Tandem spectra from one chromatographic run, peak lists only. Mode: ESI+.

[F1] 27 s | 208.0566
(185.041,385); (203.051,999); (208.057,339)

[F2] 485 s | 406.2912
(83.086,47); (105.070,128); (122.096,123); (211.937,59); (229.115,49); (388.279,60); (402.080,53); (406.290,999)

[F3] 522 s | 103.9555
(58.066,214); (60.081,797); (62.929,999)

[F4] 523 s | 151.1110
(67.054,39); (81.070,52); (95.085,121); (104.877,43); (109.065,135); (109.076,50); (113.105,40); (122.073,79);
(126.864,43); (151.112,999)

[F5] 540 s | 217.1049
(80.948,958); (90.977,287); (154.163,48); (217.105,999)

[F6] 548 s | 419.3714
(55.055,143); (57.070,136); (69.070,148); (83.086,119); (90.992,83); (104.968,147); (223.966,95); (353.336,99);
(401.239,207); (419.370,999)

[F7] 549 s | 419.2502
(69.070,63); (70.929,65); (75.978,57); (81.070,68); (83.086,90); (89.879,56); (122.978,122); (401.239,152);
(419.249,999)

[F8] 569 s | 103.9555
(58.065,116); (60.081,245); (62.929,999); (100.875,41); (103.955,46)

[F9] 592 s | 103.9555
(58.066,73); (60.081,190); (62.929,999)

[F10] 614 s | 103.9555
(58.065,33); (60.081,139); (62.929,999)

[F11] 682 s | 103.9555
(58.066,29); (60.081,64); (62.929,999)

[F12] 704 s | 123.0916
(64.928,17); (67.055,11); (82.065,25); (83.060,34); (123.092,999)

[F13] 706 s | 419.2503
(71.086,59); (104.968,74); (122.979,90); (128.021,49); (252.297,53); (255.860,61); (319.123,57); (371.325,59);
(401.239,156); (419.250,999)

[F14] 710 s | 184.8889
(94.129,48); (184.889,999)

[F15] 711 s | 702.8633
(67.025,20); (74.881,20); (90.977,573); (117.918,21); (158.964,576); (226.951,999); (294.941,30); (362.926,140)

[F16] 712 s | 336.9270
(64.978,999); (90.976,23); (200.952,146); (218.866,23); (308.899,27)

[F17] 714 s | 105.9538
(60.987,41); (64.928,999); (78.997,92); (97.008,652); (99.003,60)

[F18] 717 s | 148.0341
(64.928,31); (65.941,31); (105.070,999); (120.965,75); (123.964,82); (124.015,171); (124.968,53); (125.019,116);
(130.029,28); (142.026,21)

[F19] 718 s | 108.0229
(51.941,42); (67.935,579); (68.943,49); (70.942,73); (85.007,999); (85.946,29); (86.006,144); (88.953,55);
(94.012,121); (103.956,26)

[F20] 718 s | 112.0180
(70.942,933); (71.941,63); (79.997,24); (88.004,110); (88.952,530); (89.002,999); (97.010,49); (98.007,497);
(106.963,131)

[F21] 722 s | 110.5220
(72.937,66); (77.999,165); (87.004,999); (88.004,111); (90.948,44); (96.009,64); (97.010,42)

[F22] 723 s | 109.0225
(67.935,977); (68.943,67); (72.937,203); (77.001,99); (77.999,129); (86.006,828); (87.004,999); (90.948,130);
(95.012,71); (96.009,100)

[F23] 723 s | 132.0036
(62.929,529); (72.937,999); (88.004,325); (90.903,436); (90.948,612); (97.009,212); (99.003,501); (113.964,668);
(121.966,456); (122.019,990)

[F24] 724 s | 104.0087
(58.066,39); (60.987,54); (62.929,365); (78.997,153); (97.008,999); (99.003,69)

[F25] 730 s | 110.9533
(51.941,87); (67.935,71); (69.934,176); (70.942,154); (77.999,59); (87.004,600); (88.004,999); (88.952,83);
(96.009,58); (97.010,579)

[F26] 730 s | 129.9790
(70.942,60); (77.999,110); (86.006,43); (87.004,999); (88.953,99); (96.009,111); (97.008,177); (111.968,49);
(113.964,281); (120.024,45)

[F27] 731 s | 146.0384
(64.928,122); (97.008,166); (118.065,115); (118.967,257); (121.966,228); (122.019,999); (122.971,235); (123.023,749);
(123.964,585); (124.015,295)

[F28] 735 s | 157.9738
(78.997,81); (86.097,39); (97.008,436); (106.992,429); (111.969,35); (112.112,56); (125.003,999); (128.951,25);
(129.979,24); (134.972,22)

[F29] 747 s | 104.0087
(58.066,132); (60.987,59); (62.929,70); (78.997,158); (97.008,999); (99.003,73)

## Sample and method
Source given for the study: environmental samples
MS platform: Q Exactive
Sample: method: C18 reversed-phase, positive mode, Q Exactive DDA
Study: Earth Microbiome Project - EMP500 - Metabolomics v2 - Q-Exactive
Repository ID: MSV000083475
